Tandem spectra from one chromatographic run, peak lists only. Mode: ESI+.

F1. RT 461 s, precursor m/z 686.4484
148.0167 / 12, 157.0984 / 13, 184.0746 / 100, 184.1043 / 10, 185.0800 / 10,
207.9981 / 10, 215.1450 / 10, 262.1479 / 11, 281.0966 / 11, 329.1331 / 10,
333.2453 / 10, 415.2652 / 11, 429.2551 / 10, 482.3564 / 11, 503.3549 / 11,
581.6752 / 11, 684.4226 / 10, 686.4533 / 13

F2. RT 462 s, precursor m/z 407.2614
149.0207 / 41, 166.0965 / 35, 181.1236 / 46, 199.1532 / 32, 221.0053 / 37,
235.1020 / 35, 239.0488 / 34, 258.1805 / 39, 281.1704 / 100, 292.8931 / 32,
294.6976 / 37, 295.1486 / 53, 326.1075 / 51, 327.1253 / 41, 330.6551 / 38,
346.2994 / 41, 351.3097 / 39, 384.1060 / 39

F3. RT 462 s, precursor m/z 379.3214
136.9326 / 11, 143.0806 / 11, 152.1567 / 12, 154.9433 / 14, 157.1013 / 100,
158.1045 / 26, 159.1164 / 63, 159.1532 / 12, 160.1178 / 12, 163.9770 / 11,
171.1212 / 23, 185.1285 / 11, 198.1494 / 11, 207.1983 / 12, 239.1688 / 13,
283.1259 / 12, 323.2745 / 13, 340.2853 / 11

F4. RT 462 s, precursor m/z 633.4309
135.0828 / 33, 158.9638 / 35, 171.0810 / 38, 178.0938 / 32, 184.0740 / 100,
199.0582 / 39, 214.1483 / 33, 226.9503 / 89, 258.1230 / 42, 265.0076 / 42,
291.1790 / 41, 304.2614 / 34, 344.2137 / 37, 459.0172 / 33, 522.8336 / 38,
543.3122 / 33, 600.3165 / 36, 631.0341 / 33

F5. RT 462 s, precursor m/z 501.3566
124.1197 / 60, 157.0961 / 54, 158.9636 / 56, 184.0710 / 69, 207.0980 / 64,
215.1073 / 69, 233.0285 / 62, 261.0762 / 79, 279.1283 / 52, 281.1335 / 58,
284.0978 / 66, 299.1936 / 100, 310.9807 / 70, 353.1997 / 53, 420.1710 / 68,
443.0665 / 60, 470.3125 / 60, 499.4027 / 56

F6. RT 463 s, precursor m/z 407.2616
99.0425 / 54, 105.0692 / 54, 111.0453 / 65, 124.0867 / 48, 127.0482 / 55,
141.0670 / 48, 149.0237 / 100, 165.1646 / 65, 191.0403 / 58, 199.1541 / 58,
210.0935 / 51, 265.1572 / 56, 295.1426 / 65, 295.1683 / 75, 317.2101 / 66,
325.2462 / 61, 360.3275 / 67, 366.1497 / 48

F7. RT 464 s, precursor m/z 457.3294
109.0640 / 41, 173.1006 / 41, 175.1136 / 39, 187.0209 / 45, 191.1339 / 45,
211.1333 / 39, 235.0812 / 43, 261.1025 / 49, 264.2571 / 44, 274.1902 / 41,
326.1298 / 41, 331.2153 / 100, 333.2158 / 44, 348.0244 / 45, 357.1951 / 45,
371.1324 / 40, 379.3282 / 48, 387.3276 / 43

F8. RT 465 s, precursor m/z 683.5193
110.1035 / 20, 158.9576 / 21, 184.0745 / 36, 258.1617 / 19, 261.0347 / 19,
289.1690 / 20, 321.7131 / 28, 349.2108 / 31, 353.2652 / 100, 354.2673 / 38,
399.2699 / 40, 401.2388 / 25, 401.2909 / 20, 404.1602 / 25, 511.2721 / 20,
545.2537 / 27, 638.3248 / 21, 664.4874 / 23

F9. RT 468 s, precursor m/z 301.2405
107.9628 / 48, 113.1223 / 55, 119.0832 / 48, 133.0984 / 48, 143.1280 / 44,
159.1127 / 50, 166.1578 / 44, 170.1227 / 100, 179.1251 / 48, 180.0696 / 63,
188.1268 / 49, 209.0469 / 53, 217.1139 / 50, 217.1550 / 63, 247.2344 / 48,
251.1709 / 50, 265.2502 / 45, 283.2728 / 47

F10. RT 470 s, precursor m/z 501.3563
108.0810 / 49, 123.0799 / 61, 135.0483 / 66, 158.9610 / 50, 183.0305 / 55,
217.1145 / 50, 285.2768 / 49, 432.2548 / 53, 442.3468 / 63, 443.3310 / 100,
446.2817 / 56, 457.3266 / 52, 461.3055 / 75, 462.2885 / 50, 462.3162 / 54,
481.3745 / 63, 485.3123 / 56, 499.3025 / 68

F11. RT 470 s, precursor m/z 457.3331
93.0710 / 80, 109.1037 / 72, 117.0684 / 85, 119.0817 / 74, 133.0671 / 95,
154.9391 / 100, 159.1137 / 82, 161.1258 / 97, 191.0738 / 97, 203.0180 / 83,
209.0741 / 75, 231.2073 / 74, 246.0794 / 94, 247.1295 / 89, 307.1893 / 85,
337.7365 / 95, 376.3195 / 78, 408.7516 / 88

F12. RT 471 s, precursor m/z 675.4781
184.0711 / 100, 185.0831 / 24, 200.9557 / 35, 295.2492 / 26, 305.2495 / 21,
349.2060 / 68, 350.2167 / 25, 355.6929 / 20, 363.1559 / 23, 366.3372 / 22,
373.6834 / 32, 393.2377 / 21, 395.3044 / 27, 431.2554 / 20, 491.3433 / 22,
513.3819 / 24, 673.3530 / 21, 673.4226 / 22

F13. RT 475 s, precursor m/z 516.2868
105.0705 / 18, 119.0879 / 30, 120.9680 / 17, 127.1109 / 20, 133.1057 / 19,
150.1335 / 17, 171.0005 / 18, 173.9923 / 17, 176.9922 / 100, 178.0011 / 18,
214.1425 / 18, 226.0878 / 18, 248.0323 / 32, 285.2331 / 22, 426.8843 / 18,
445.2654 / 92, 446.2721 / 18, 478.2184 / 17

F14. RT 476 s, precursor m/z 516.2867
104.1084 / 19, 145.9980 / 22, 158.9608 / 36, 173.9914 / 33, 176.9925 / 100,
181.0889 / 20, 192.0127 / 18, 248.0340 / 21, 279.9471 / 20, 325.2134 / 19,
363.2114 / 18, 365.3104 / 18, 379.2656 / 20, 427.2511 / 29, 444.2405 / 18,
445.2720 / 72, 446.2696 / 51, 498.3281 / 22

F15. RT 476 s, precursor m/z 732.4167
185.0851 / 9, 207.9971 / 100, 226.9577 / 10, 307.0451 / 10, 317.1777 / 10,
319.1159 / 9, 325.1870 / 9, 325.2078 / 10, 352.1534 / 9, 449.2991 / 11,
450.3055 / 16, 453.3387 / 13, 525.4584 / 19, 547.4308 / 38, 548.4312 / 11,
606.4324 / 9, 646.4145 / 20, 672.4338 / 13

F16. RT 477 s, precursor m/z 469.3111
119.0880 / 50, 147.0890 / 74, 155.0652 / 63, 184.9880 / 45, 198.1499 / 47,
201.0533 / 54, 207.0126 / 48, 239.1048 / 50, 240.1429 / 52, 260.1355 / 51,
273.1268 / 44, 294.2066 / 47, 321.1925 / 46, 397.2568 / 60, 451.3179 / 85,
452.3264 / 50, 453.3353 / 48, 467.3004 / 100

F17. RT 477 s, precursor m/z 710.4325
95.0834 / 6, 109.1056 / 7, 150.1371 / 8, 161.0927 / 7, 167.1399 / 6,
184.0721 / 20, 185.1640 / 7, 241.1771 / 9, 242.1819 / 6, 247.0571 / 6,
269.1453 / 6, 272.1819 / 8, 323.1250 / 6, 354.3011 / 9, 525.4501 / 100,
526.4586 / 35, 527.4597 / 6, 579.3756 / 7

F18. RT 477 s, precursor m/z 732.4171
207.9976 / 100, 240.0319 / 15, 242.1796 / 13, 289.1516 / 18, 308.2395 / 14,
350.9861 / 13, 384.2318 / 15, 430.1600 / 15, 525.4459 / 28, 547.4379 / 21,
549.4588 / 17, 561.3766 / 21, 576.4428 / 15, 592.3284 / 13, 603.3353 / 14,
645.4133 / 23, 663.3961 / 16, 675.4220 / 14

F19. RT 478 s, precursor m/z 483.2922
104.1110 / 36, 152.9461 / 28, 175.1479 / 29, 185.0746 / 54, 191.0321 / 30,
278.9196 / 34, 304.9221 / 25, 350.8855 / 26, 357.2384 / 100, 358.2407 / 59,
358.9199 / 30, 375.2385 / 29, 377.3077 / 29, 379.3012 / 28, 393.1935 / 32,
425.2170 / 33, 427.1398 / 34, 465.3248 / 31

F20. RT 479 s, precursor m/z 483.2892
104.1066 / 51, 119.0882 / 46, 123.1178 / 43, 133.0991 / 42, 165.0549 / 39,
175.0243 / 40, 184.0312 / 41, 184.0726 / 37, 212.0658 / 41, 219.1019 / 41,
242.2852 / 40, 284.1727 / 44, 357.2395 / 100, 359.2507 / 37, 399.1357 / 37,
435.3273 / 50, 471.1433 / 45, 481.3264 / 46

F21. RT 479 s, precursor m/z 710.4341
82.9612 / 12, 95.0881 / 11, 125.1288 / 12, 149.1382 / 12, 151.1451 / 10,
184.0708 / 34, 186.0834 / 11, 200.9503 / 11, 241.1803 / 13, 259.1925 / 14,
321.1573 / 11, 341.2998 / 12, 505.2388 / 11, 525.4493 / 100, 526.4630 / 35,
527.4622 / 21, 529.4181 / 11, 708.5453 / 12

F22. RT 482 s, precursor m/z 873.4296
97.9956 / 11, 123.0779 / 12, 184.0733 / 100, 244.1877 / 12, 276.1215 / 13,
299.2633 / 11, 429.2484 / 13, 469.1578 / 12, 593.9474 / 14, 629.4329 / 18,
647.4579 / 13, 670.8187 / 12, 753.4312 / 13, 829.9623 / 11, 855.4466 / 17,
862.3566 / 12, 870.5617 / 16, 871.5922 / 14

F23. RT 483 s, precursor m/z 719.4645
123.1177 / 27, 149.0919 / 35, 151.1094 / 23, 158.9805 / 26, 168.0779 / 26,
184.0748 / 68, 193.1174 / 25, 226.9556 / 43, 267.1478 / 25, 333.1689 / 46,
341.3041 / 24, 342.3111 / 43, 353.1485 / 25, 378.9189 / 24, 391.2940 / 27,
533.4243 / 100, 534.4261 / 25, 688.4641 / 28

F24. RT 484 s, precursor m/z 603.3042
105.0733 / 9, 120.9654 / 11, 120.9893 / 9, 126.0608 / 9, 165.1031 / 9,
178.0463 / 9, 184.0714 / 15, 194.1058 / 10, 262.9260 / 11, 373.7248 / 9,
439.2134 / 9, 443.2542 / 13, 461.1866 / 9, 483.3654 / 27, 484.3816 / 12,
505.3495 / 100, 506.3527 / 29, 538.2846 / 14

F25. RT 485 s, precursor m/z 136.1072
103.0533 / 5, 105.0549 / 10, 106.0656 / 9, 115.0549 / 12, 118.0650 / 30,
120.0807 / 44, 120.8557 / 4, 121.0885 / 100, 122.0748 / 10, 122.0972 / 7,
132.0791 / 12, 134.0946 / 20

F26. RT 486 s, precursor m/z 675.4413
123.0513 / 51, 126.0362 / 50, 136.0632 / 53, 184.0679 / 67, 185.0758 / 55,
200.9562 / 78, 280.2627 / 67, 293.0197 / 53, 336.9263 / 100, 339.2839 / 73,
406.3235 / 56, 409.2938 / 48, 459.3037 / 52, 516.4731 / 93, 532.4793 / 69,
550.4860 / 50, 551.5596 / 49, 659.3777 / 48

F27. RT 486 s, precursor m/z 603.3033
123.1109 / 15, 184.0363 / 14, 239.0861 / 15, 243.1591 / 13, 253.1437 / 13,
263.1161 / 15, 289.1543 / 22, 337.0677 / 27, 461.2806 / 14, 477.2834 / 14,
478.3013 / 17, 483.3643 / 25, 504.3748 / 13, 505.3502 / 100, 507.3672 / 17,
543.3967 / 15, 570.3615 / 14, 601.3533 / 14

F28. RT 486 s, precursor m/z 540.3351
104.0639 / 68, 171.0917 / 67, 200.9522 / 85, 209.0706 / 93, 237.0686 / 69,
240.9669 / 65, 270.9045 / 88, 315.1504 / 76, 336.9233 / 100, 423.2696 / 88,
427.2752 / 81, 443.4066 / 83, 460.2083 / 68, 483.2716 / 80, 497.2844 / 77,
504.8040 / 73, 531.2365 / 88, 531.4934 / 72

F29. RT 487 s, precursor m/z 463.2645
91.0563 / 25, 120.9675 / 26, 135.1133 / 29, 161.1281 / 31, 187.9530 / 26,
229.0152 / 33, 242.9670 / 29, 251.0364 / 30, 258.9141 / 24, 262.9325 / 26,
320.2624 / 29, 348.1732 / 26, 355.2241 / 100, 356.2238 / 67, 383.3055 / 26,
401.2455 / 30, 402.2485 / 26, 461.3043 / 42

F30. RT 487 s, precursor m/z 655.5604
99.0445 / 6, 167.1014 / 6, 172.0616 / 7, 184.0716 / 6, 215.1517 / 6,
243.9638 / 6, 339.2869 / 100, 340.2892 / 17, 341.1459 / 6, 345.2494 / 6,
361.2766 / 6, 411.1727 / 7, 435.7630 / 7, 459.3000 / 9, 488.3034 / 6,
560.3898 / 6, 591.4038 / 6, 653.3519 / 6

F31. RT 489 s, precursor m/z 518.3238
164.0029 / 39, 201.0882 / 44, 226.9506 / 100, 243.9376 / 53, 315.3131 / 52,
339.2809 / 46, 348.0616 / 43, 381.2938 / 55, 395.4816 / 52, 407.8700 / 54,
415.7208 / 59, 435.2519 / 40, 448.3343 / 40, 486.2734 / 86, 503.2002 / 40,
508.7916 / 50, 511.3086 / 44, 516.3140 / 64

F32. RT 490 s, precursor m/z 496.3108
133.0805 / 70, 155.0106 / 52, 166.0866 / 70, 220.9348 / 45, 226.9565 / 60,
307.2723 / 60, 339.2882 / 50, 372.1952 / 55, 385.2584 / 62, 393.2249 / 58,
420.2902 / 66, 427.3165 / 53, 452.2594 / 68, 453.3163 / 100, 457.3168 / 50,
466.1965 / 51, 485.5407 / 52, 493.3514 / 50

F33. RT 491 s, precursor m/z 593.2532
137.0587 / 60, 184.0733 / 69, 189.1251 / 53, 213.1246 / 50, 253.1882 / 44,
313.1148 / 48, 341.3037 / 51, 358.2151 / 61, 391.2148 / 44, 425.3318 / 46,
450.3991 / 45, 474.2276 / 45, 485.3434 / 44, 530.3655 / 65, 534.2534 / 100,
567.6937 / 49, 590.3488 / 55, 591.3211 / 46

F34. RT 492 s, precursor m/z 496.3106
226.9496 / 24, 291.1720 / 11, 299.0041 / 12, 325.2166 / 12, 331.2302 / 11,
342.3072 / 13, 355.3329 / 14, 384.2267 / 14, 400.9012 / 11, 453.3297 / 11,
454.3372 / 25, 455.3275 / 16, 456.3115 / 11, 457.3242 / 100, 458.3265 / 15,
459.3288 / 11, 479.3017 / 13, 493.3810 / 12

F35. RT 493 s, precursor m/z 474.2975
121.1026 / 72, 168.1130 / 89, 200.9496 / 100, 223.0925 / 83, 284.1844 / 73,
291.1647 / 64, 301.2170 / 64, 317.9109 / 67, 354.7302 / 72, 407.2654 / 75,
409.2881 / 79, 413.1584 / 67, 417.1241 / 75, 437.2478 / 65, 440.2256 / 85,
445.3094 / 73, 471.3524 / 74, 472.3663 / 93

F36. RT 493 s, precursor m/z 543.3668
109.0261 / 37, 161.0540 / 48, 178.1252 / 44, 227.0365 / 54, 250.1778 / 62,
253.0477 / 43, 262.1346 / 46, 302.0016 / 48, 337.9390 / 47, 347.0841 / 37,
356.8474 / 38, 363.0775 / 39, 373.2593 / 44, 396.0460 / 52, 479.3033 / 100,
525.3381 / 40, 525.3837 / 38, 541.3444 / 41

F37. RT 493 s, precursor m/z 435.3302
107.0850 / 27, 111.1140 / 32, 123.1192 / 29, 133.1039 / 25, 147.1121 / 30,
159.1149 / 37, 161.1322 / 49, 185.1294 / 34, 187.1425 / 40, 193.1163 / 25,
205.1993 / 25, 260.2466 / 32, 263.1592 / 27, 353.3180 / 100, 371.3324 / 27,
372.3348 / 31, 381.3134 / 48, 399.3254 / 28

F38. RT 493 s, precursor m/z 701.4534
184.0706 / 69, 193.0843 / 74, 207.9949 / 78, 226.9539 / 70, 251.1770 / 64,
264.1167 / 58, 266.1680 / 65, 301.1444 / 66, 315.1703 / 67, 317.1956 / 69,
333.1197 / 79, 351.2268 / 64, 362.9157 / 70, 364.2844 / 68, 369.3424 / 60,
658.3533 / 100, 698.3122 / 58, 698.5909 / 85

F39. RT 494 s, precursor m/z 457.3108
98.9848 / 14, 108.0809 / 8, 149.1085 / 12, 167.0353 / 10, 176.1497 / 8,
184.0711 / 10, 196.1264 / 10, 240.0283 / 9, 275.1131 / 12, 279.2115 / 10,
299.1248 / 10, 302.2445 / 9, 317.1740 / 13, 396.3243 / 11, 413.3253 / 10,
417.2430 / 9, 439.3156 / 30, 455.3345 / 100

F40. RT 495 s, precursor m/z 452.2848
111.0870 / 52, 177.9557 / 43, 185.0579 / 38, 225.0473 / 55, 226.9771 / 38,
227.1361 / 45, 241.9747 / 42, 252.1185 / 46, 266.1233 / 47, 277.1801 / 38,
285.0749 / 47, 291.1485 / 42, 366.1604 / 49, 387.2289 / 48, 406.1547 / 41,
433.3114 / 40, 435.3107 / 45, 450.3154 / 100

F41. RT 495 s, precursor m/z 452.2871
155.1046 / 40, 198.0685 / 33, 241.9781 / 41, 278.1952 / 32, 301.2216 / 31,
323.2070 / 31, 341.2189 / 40, 352.1462 / 38, 355.3053 / 48, 387.1550 / 34,
387.2529 / 31, 415.2540 / 36, 419.2664 / 32, 424.2773 / 35, 437.3383 / 40,
449.2971 / 54, 450.2383 / 31, 450.3013 / 100

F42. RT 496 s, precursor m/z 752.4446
185.0880 / 11, 227.1544 / 11, 229.1293 / 11, 239.2491 / 10, 283.1877 / 19,
301.2126 / 18, 363.1510 / 10, 411.0672 / 10, 411.1898 / 10, 414.8769 / 10,
534.4659 / 10, 567.3968 / 13, 567.4612 / 100, 567.6838 / 11, 568.4095 / 13,
568.4622 / 25, 569.4661 / 15, 570.4788 / 14

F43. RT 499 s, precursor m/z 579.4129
168.0315 / 14, 177.0469 / 11, 179.0252 / 13, 184.0719 / 11, 206.1147 / 13,
243.9329 / 13, 267.0567 / 11, 283.6863 / 12, 301.2101 / 100, 302.2200 / 28,
336.2711 / 11, 368.1483 / 12, 379.1891 / 12, 383.2030 / 13, 407.2838 / 13,
449.7664 / 12, 493.2813 / 11, 521.2711 / 13

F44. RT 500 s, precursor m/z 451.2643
149.0947 / 36, 173.1027 / 31, 223.0943 / 30, 255.1975 / 39, 292.0711 / 32,
309.2581 / 29, 313.2115 / 30, 331.1964 / 30, 337.0460 / 26, 342.6593 / 32,
343.2255 / 100, 344.2214 / 52, 351.1475 / 30, 371.3292 / 23, 377.2934 / 28,
388.3401 / 30, 391.2892 / 41, 415.2598 / 26

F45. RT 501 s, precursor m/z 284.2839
88.0769 / 50, 94.0738 / 25, 95.0861 / 22, 97.0651 / 23, 100.0772 / 21,
102.0909 / 100, 109.1015 / 36, 114.1305 / 27, 116.1066 / 39, 121.1011 / 22,
130.1242 / 39, 139.0909 / 24, 142.1233 / 24, 144.1351 / 25, 167.1426 / 24,
172.1700 / 24, 186.1929 / 22, 198.0996 / 22

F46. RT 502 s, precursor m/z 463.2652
104.9673 / 32, 121.1011 / 30, 137.0541 / 34, 137.1318 / 33, 147.9665 / 27,
175.0768 / 28, 191.1037 / 28, 219.0605 / 28, 236.0068 / 30, 294.2819 / 29,
355.2214 / 100, 356.2226 / 35, 377.2538 / 30, 445.3244 / 30, 447.3216 / 30,
461.2470 / 37, 461.2927 / 36, 461.3835 / 28

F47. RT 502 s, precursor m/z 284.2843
100.0728 / 10, 102.0907 / 100, 107.0879 / 10, 109.1032 / 10, 110.0970 / 9,
111.0797 / 10, 113.1140 / 9, 114.0901 / 10, 116.1066 / 55, 121.1022 / 12,
125.0956 / 14, 130.1207 / 9, 135.1151 / 16, 146.1391 / 11, 149.1303 / 11,
156.1794 / 10, 158.1487 / 19, 228.2249 / 28

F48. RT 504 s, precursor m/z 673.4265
91.9985 / 74, 132.1040 / 66, 135.0643 / 66, 148.9505 / 69, 172.1447 / 100,
200.9527 / 70, 319.1121 / 71, 334.3021 / 95, 389.1894 / 71, 395.2177 / 69,
432.2541 / 86, 446.2601 / 76, 515.1399 / 71, 516.3148 / 69, 527.3712 / 76,
547.0063 / 67, 550.4608 / 85, 574.3790 / 74

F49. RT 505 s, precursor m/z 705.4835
109.1032 / 43, 135.0033 / 50, 177.0886 / 42, 184.0765 / 100, 185.0795 / 76,
189.1302 / 44, 207.0923 / 46, 226.9501 / 45, 239.1564 / 50, 273.1491 / 42,
310.2160 / 54, 327.2201 / 54, 331.1583 / 46, 523.5209 / 42, 582.4631 / 46,
662.4310 / 45, 703.4451 / 54, 703.5089 / 44

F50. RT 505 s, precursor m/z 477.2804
93.0669 / 15, 119.0901 / 20, 133.0667 / 17, 149.0576 / 15, 184.0740 / 17,
232.1487 / 19, 313.2630 / 17, 337.2017 / 17, 339.2294 / 16, 351.2543 / 16,
357.2287 / 18, 367.2242 / 16, 369.2387 / 100, 370.2409 / 32, 387.2532 / 17,
391.2815 / 17, 437.2926 / 28, 475.3721 / 21

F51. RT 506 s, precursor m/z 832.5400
121.0593 / 6, 124.9987 / 6, 184.0730 / 100, 185.0787 / 10, 262.1002 / 6,
328.2535 / 7, 345.1829 / 6, 358.2450 / 8, 378.3441 / 6, 431.3244 / 6,
463.1868 / 6, 482.3620 / 7, 493.3423 / 7, 580.4294 / 7, 727.4751 / 7,
798.5674 / 11, 799.5934 / 7, 814.5660 / 6

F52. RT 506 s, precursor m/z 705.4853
176.0047 / 61, 184.0726 / 100, 185.0798 / 56, 191.0650 / 59, 226.9483 / 86,
273.1068 / 55, 276.1377 / 55, 305.1478 / 70, 327.2194 / 53, 383.2023 / 56,
396.1307 / 78, 399.2767 / 59, 430.3247 / 67, 457.3352 / 58, 462.4267 / 53,
493.3777 / 65, 495.3822 / 59, 605.4091 / 68

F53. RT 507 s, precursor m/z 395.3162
109.1002 / 44, 145.0985 / 60, 147.1092 / 38, 155.0812 / 42, 157.0999 / 76,
159.1164 / 78, 161.1317 / 37, 171.1122 / 62, 173.1309 / 67, 183.1165 / 51,
185.1318 / 71, 199.1446 / 100, 209.1297 / 57, 211.1473 / 70, 213.1583 / 36,
225.1613 / 40, 243.1707 / 35, 251.1803 / 46

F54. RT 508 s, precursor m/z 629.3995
135.0111 / 55, 206.1197 / 65, 223.0990 / 53, 228.1269 / 49, 239.1503 / 55,
271.1760 / 69, 307.1600 / 54, 311.2264 / 61, 363.2794 / 60, 387.2132 / 51,
391.3046 / 56, 395.3185 / 52, 400.2523 / 62, 464.4112 / 60, 493.3232 / 100,
538.9882 / 63, 552.1291 / 51, 626.5477 / 56

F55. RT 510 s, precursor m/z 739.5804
139.1106 / 17, 184.0720 / 37, 195.1710 / 12, 259.1420 / 11, 269.2124 / 40,
287.2187 / 12, 336.9355 / 12, 340.1762 / 10, 341.3080 / 15, 381.2978 / 100,
382.3000 / 28, 385.2430 / 10, 526.3058 / 13, 533.3723 / 10, 553.4841 / 98,
554.4839 / 83, 555.4908 / 10, 556.4916 / 11

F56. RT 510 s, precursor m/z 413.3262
97.0988 / 24, 121.1002 / 27, 135.1154 / 32, 137.1298 / 24, 145.1023 / 23,
146.1035 / 27, 147.1160 / 45, 149.1338 / 24, 150.1295 / 33, 157.1011 / 42,
161.1318 / 33, 173.0942 / 100, 173.1293 / 27, 175.1120 / 47, 187.1116 / 27,
191.1065 / 91, 213.1261 / 33, 395.3280 / 30

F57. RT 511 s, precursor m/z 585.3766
129.9854 / 67, 158.9660 / 59, 185.0770 / 46, 185.1068 / 49, 233.1138 / 64,
243.9423 / 50, 251.1684 / 58, 324.2273 / 49, 427.1391 / 63, 427.2872 / 49,
435.3260 / 46, 439.3464 / 50, 453.2455 / 68, 467.3655 / 99, 467.4214 / 47,
489.3625 / 100, 490.3529 / 51, 511.2269 / 52

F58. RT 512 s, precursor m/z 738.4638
155.0121 / 7, 157.1189 / 5, 184.0732 / 13, 195.1713 / 11, 226.9492 / 8,
269.2095 / 14, 287.2184 / 14, 300.2104 / 9, 312.9570 / 5, 341.3057 / 18,
421.2653 / 5, 427.3208 / 5, 454.2086 / 6, 467.1339 / 6, 526.3128 / 9,
553.4839 / 100, 554.4889 / 35, 555.4856 / 9

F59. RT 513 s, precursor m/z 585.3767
122.1347 / 47, 129.9925 / 52, 174.9372 / 49, 226.9458 / 93, 245.0155 / 57,
294.9421 / 50, 303.2337 / 65, 387.7273 / 54, 397.2212 / 59, 402.7377 / 70,
413.0998 / 48, 435.1773 / 51, 444.2623 / 55, 467.3705 / 71, 468.3692 / 51,
489.3561 / 100, 519.3323 / 52, 583.3468 / 48

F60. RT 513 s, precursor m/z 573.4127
111.0432 / 74, 158.9666 / 61, 190.0953 / 65, 226.9687 / 71, 237.1577 / 69,
238.0350 / 65, 251.1373 / 72, 270.1126 / 67, 342.1537 / 82, 395.1652 / 66,
472.2536 / 60, 474.0588 / 64, 503.3902 / 100, 504.3804 / 61, 541.1216 / 66,
555.2822 / 60, 567.6371 / 61, 571.3550 / 74

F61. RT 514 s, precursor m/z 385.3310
107.0871 / 35, 119.0830 / 33, 122.1040 / 36, 131.0879 / 41, 135.1172 / 65,
145.0983 / 79, 146.1059 / 56, 147.1185 / 37, 157.1065 / 35, 159.1191 / 100,
161.1338 / 47, 173.1341 / 64, 177.1739 / 42, 193.1948 / 35, 199.1459 / 37,
213.1639 / 81, 241.1964 / 64, 367.3336 / 42

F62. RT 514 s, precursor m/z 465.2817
122.1062 / 23, 133.1013 / 25, 137.0565 / 31, 165.0496 / 38, 177.1633 / 25,
179.0646 / 28, 190.1009 / 24, 213.1219 / 33, 264.1732 / 23, 357.2393 / 100,
358.2473 / 38, 366.1767 / 28, 367.3277 / 28, 396.3096 / 24, 403.2372 / 24,
403.3571 / 24, 427.3538 / 24, 463.1767 / 29

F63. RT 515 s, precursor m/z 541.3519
123.0824 / 27, 129.9881 / 40, 173.1599 / 39, 181.9905 / 34, 184.0825 / 43,
200.9534 / 100, 201.9587 / 32, 223.0998 / 35, 239.1296 / 39, 263.0682 / 29,
287.0888 / 29, 288.9397 / 34, 315.2040 / 31, 369.3714 / 31, 383.1875 / 28,
473.3792 / 30, 485.3617 / 29, 539.3658 / 44

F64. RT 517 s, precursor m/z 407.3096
119.0790 / 25, 123.1154 / 26, 137.1263 / 25, 157.1004 / 25, 184.0769 / 25,
195.1195 / 31, 196.1213 / 24, 201.1278 / 22, 202.0433 / 23, 207.1129 / 25,
209.1335 / 100, 211.1462 / 28, 213.1305 / 23, 237.1577 / 38, 239.1448 / 26,
251.1830 / 25, 263.1874 / 25, 347.1868 / 23

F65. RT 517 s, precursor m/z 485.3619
104.1083 / 100, 105.0672 / 66, 146.9780 / 55, 173.1048 / 64, 197.0701 / 56,
215.1049 / 84, 278.9130 / 72, 305.1307 / 81, 323.2324 / 94, 371.1594 / 64,
385.2664 / 72, 441.3351 / 59, 447.3045 / 61, 450.2346 / 88, 451.2698 / 95,
468.3864 / 58, 482.3537 / 77, 483.3245 / 83

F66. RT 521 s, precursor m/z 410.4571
105.0910 / 100, 119.1114 / 26, 121.1282 / 55, 123.1440 / 28, 133.1298 / 34,
140.9815 / 27, 150.1610 / 31, 197.1766 / 29, 199.1997 / 31, 222.1703 / 27,
241.2073 / 34, 251.2321 / 29, 269.2512 / 31, 283.2644 / 26, 285.3216 / 28,
289.2518 / 40, 297.2834 / 35, 391.4171 / 39

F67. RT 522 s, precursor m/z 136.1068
95.0705 / 13, 105.0550 / 12, 105.0703 / 17, 106.0664 / 22, 107.0707 / 15,
118.0609 / 14, 119.0750 / 15, 120.0804 / 29, 121.0878 / 100, 121.8402 / 9,
122.0935 / 21, 124.0713 / 13, 134.0970 / 29, 136.1089 / 24

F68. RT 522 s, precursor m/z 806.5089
172.0930 / 50, 226.9538 / 53, 312.1159 / 100, 342.1208 / 58, 355.6886 / 50,
362.9240 / 49, 421.1029 / 55, 468.3522 / 53, 469.9299 / 51, 476.3279 / 56,
483.2285 / 59, 525.3318 / 59, 610.4789 / 85, 638.3790 / 58, 654.3138 / 53,
701.0113 / 49, 701.3854 / 50, 789.5127 / 56

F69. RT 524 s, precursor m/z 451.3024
112.0415 / 92, 177.0890 / 100, 184.0714 / 65, 222.0929 / 77, 321.2601 / 61,
331.2496 / 64, 351.2171 / 50, 359.2931 / 52, 389.3040 / 42, 433.3191 / 47,
446.8624 / 47, 449.2004 / 64, 449.2426 / 58, 449.3269 / 56

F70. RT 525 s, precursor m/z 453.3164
133.0254 / 71, 162.9493 / 51, 167.1114 / 61, 184.0794 / 56, 193.1475 / 46,
247.1351 / 100, 265.1505 / 68, 279.1520 / 79, 319.1624 / 58, 363.1851 / 51,
392.3175 / 44, 393.1616 / 57, 401.2170 / 56, 446.2776 / 53, 447.7840 / 42,
448.2263 / 39, 451.2947 / 79, 451.3257 / 82

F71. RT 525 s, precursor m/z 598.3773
158.9576 / 66, 161.0622 / 64, 265.0468 / 86, 269.0732 / 64, 307.1465 / 63,
310.1149 / 61, 365.2247 / 63, 391.9077 / 76, 439.2967 / 77, 453.3602 / 81,
505.3540 / 83, 551.2604 / 73, 555.3284 / 74, 556.2574 / 84, 592.4053 / 73,
593.3018 / 61, 595.3878 / 66, 596.8409 / 100

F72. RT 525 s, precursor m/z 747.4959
135.0368 / 44, 137.1378 / 48, 184.0810 / 100, 226.9520 / 75, 251.2001 / 43,
259.1572 / 50, 276.1179 / 50, 293.1879 / 46, 294.9510 / 65, 316.8591 / 46,
318.2635 / 42, 336.9263 / 73, 337.1725 / 46, 388.2012 / 43, 562.4611 / 45,
567.4373 / 47, 744.4276 / 47, 745.5048 / 43

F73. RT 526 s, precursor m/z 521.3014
104.9917 / 10, 141.1237 / 7, 158.9702 / 7, 183.0612 / 12, 183.1370 / 8,
184.0693 / 7, 239.0799 / 10, 320.8535 / 7, 341.3119 / 8, 407.1947 / 6,
453.3334 / 100, 453.4693 / 9, 454.3377 / 32, 455.3452 / 8, 477.3354 / 7,
487.3269 / 7, 501.3400 / 9, 502.3475 / 6

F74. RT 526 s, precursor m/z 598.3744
158.9641 / 100, 165.0909 / 65, 206.1236 / 58, 226.9542 / 50, 231.1106 / 50,
232.1252 / 61, 233.8081 / 78, 304.2327 / 62, 316.2264 / 73, 323.1223 / 61,
392.7290 / 64, 417.2491 / 83, 451.3343 / 57, 464.3090 / 52, 497.4324 / 53,
532.3781 / 65, 562.4158 / 52, 595.6523 / 58

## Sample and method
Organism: Acropora yongei
Instrument: maXis
Run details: method: C18 UPLC, positive ESI, maXis Q-TOF; extract: 70% methanol; material: coral tissue extract
Dataset: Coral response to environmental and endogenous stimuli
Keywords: coral, bleaching, growth, ontogeny
